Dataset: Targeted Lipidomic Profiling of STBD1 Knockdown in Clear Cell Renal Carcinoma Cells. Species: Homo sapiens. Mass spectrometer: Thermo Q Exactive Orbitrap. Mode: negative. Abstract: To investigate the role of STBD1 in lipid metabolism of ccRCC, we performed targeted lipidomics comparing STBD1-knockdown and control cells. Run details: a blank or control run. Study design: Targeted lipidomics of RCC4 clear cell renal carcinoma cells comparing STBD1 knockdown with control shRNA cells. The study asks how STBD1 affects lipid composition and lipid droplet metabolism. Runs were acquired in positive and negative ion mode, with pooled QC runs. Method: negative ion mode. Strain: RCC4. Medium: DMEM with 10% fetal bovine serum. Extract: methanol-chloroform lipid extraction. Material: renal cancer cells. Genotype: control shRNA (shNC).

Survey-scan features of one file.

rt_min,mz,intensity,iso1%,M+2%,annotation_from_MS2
1.13,200.8585,1.6e6,-,-,
1.13,258.9008,5.6e5,-,-,
1.13,242.9057,1.3e5,-,-,
1.13,259.9007,1.2e5,-,-,
1.16,666.0602,3.3e6,47,13,
1.16,200.8515,2.1e5,-,-,
1.16,664.0657,1.7e5,40,-,
1.18,417.8761,1.4e5,33,14,
1.21,201.8586,4.1e5,-,-,
1.27,325.1847,1.4e5,20,9,
1.40,205.8394,1.2e6,-,-,
1.40,207.8364,1.2e6,-,-,
1.40,209.8334,4.3e5,-,-,
1.40,215.8682,4.1e5,-,-,
1.40,217.8652,3.0e5,-,-,
1.40,229.9203,2.1e5,-,-,
1.40,219.8914,1.6e5,-,-,
1.40,511.9625,1.6e5,30,66,
1.40,231.9314,1.5e5,-,-,
1.40,221.8885,1.4e5,-,-,
1.40,231.9174,1.4e5,-,-,
1.40,321.8144,1.4e5,-,-,
1.40,319.8174,1.3e5,-,-,
1.40,339.2002,1.2e5,17,7,
1.43,500.2790,1.2e5,31,-,
1.80,540.3311,5.1e5,30,5,
1.85,573.3905,9.4e6,30,6,
1.85,572.3845,6.2e5,-,-,
1.85,513.3692,3.8e5,25,5,
1.85,566.3466,3.3e5,37,8,LPC 18:1; C26H52NO7P [M+HCOO]-
1.85,709.3652,2.4e5,27,9,
1.85,478.2941,2.2e5,31,-,LPE 18:1; C23H46NO7P [M-H]-
1.88,641.3780,5.0e5,36,7,
1.90,599.3205,2.7e5,34,-,LPI 18:0; C27H53O12P [M-H]-
1.93,485.3381,2.7e6,26,4,
1.93,484.3318,1.7e5,-,-,
1.93,553.3256,1.6e5,43,10,
1.98,795.2746,1.4e5,52,16,
2.11,436.2840,3.2e5,23,-,C21H43NO6P-
2.52,568.3628,3.8e5,31,8,
